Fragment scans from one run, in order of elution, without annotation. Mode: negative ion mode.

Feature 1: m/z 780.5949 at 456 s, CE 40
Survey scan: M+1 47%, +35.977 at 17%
m/z,abundance [%]
741.1153,10
658.1219,11
492.3477,15
305.2485,100
301.7883,65
78.9581,21
61.9871,87

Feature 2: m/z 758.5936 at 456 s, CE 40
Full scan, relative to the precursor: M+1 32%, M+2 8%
m/z,abundance [%]
512.1299,7
395.3062,6
339.3163,8
337.3118,8
310.2840,7
301.7779,19
141.1220,7
112.9845,93
99.8813,7
68.9945,100
64.8839,5
61.0755,5

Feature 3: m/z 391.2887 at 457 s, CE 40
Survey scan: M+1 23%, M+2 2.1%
m/z,abundance [%]
301.7729,3
59.0125,100

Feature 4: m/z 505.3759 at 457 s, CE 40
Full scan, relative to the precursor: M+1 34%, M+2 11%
m/z,abundance [%]
445.3527,8
301.7775,9
59.0125,100

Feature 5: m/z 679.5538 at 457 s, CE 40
m/z,abundance [%]
619.5891,18
411.2662,10
311.3026,10
309.6868,9
301.7982,13
107.1063,10
94.9004,8
69.8809,8
59.0126,100

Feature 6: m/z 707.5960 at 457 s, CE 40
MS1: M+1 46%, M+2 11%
m/z,abundance [%]
61.9871,100

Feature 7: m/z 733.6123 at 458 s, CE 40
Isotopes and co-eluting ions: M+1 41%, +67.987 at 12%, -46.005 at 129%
m/z,abundance [%]
673.6478,7
98.0886,6
88.0029,40
61.9870,100
59.0127,9

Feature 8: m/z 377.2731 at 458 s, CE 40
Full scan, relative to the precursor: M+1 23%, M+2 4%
m/z,abundance [%]
369.2979,35
301.7958,100
86.1089,29
50.0099,31

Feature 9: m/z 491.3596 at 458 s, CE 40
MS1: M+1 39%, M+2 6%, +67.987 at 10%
m/z,abundance [%]
404.5355,81
382.8056,100
207.8227,87
152.2057,92
108.4863,88
105.1109,74
90.2416,81
50.5409,71

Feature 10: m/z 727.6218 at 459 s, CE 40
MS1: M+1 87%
m/z,abundance [%]
61.9870,100

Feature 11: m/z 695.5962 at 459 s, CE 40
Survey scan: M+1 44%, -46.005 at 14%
m/z,abundance [%]
301.7959,3
61.9871,100

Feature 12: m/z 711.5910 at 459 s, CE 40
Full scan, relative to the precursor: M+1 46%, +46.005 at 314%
m/z,abundance [%]
665.6257,4
301.8023,5
61.9870,100

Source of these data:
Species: Homo sapiens
Mass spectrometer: Thermo Q Exactive HF hybrid Orbitrap
Sample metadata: time: 4 days; strain: A549; material: A549 cells; treatment: mock infection (DMEM only)
Title: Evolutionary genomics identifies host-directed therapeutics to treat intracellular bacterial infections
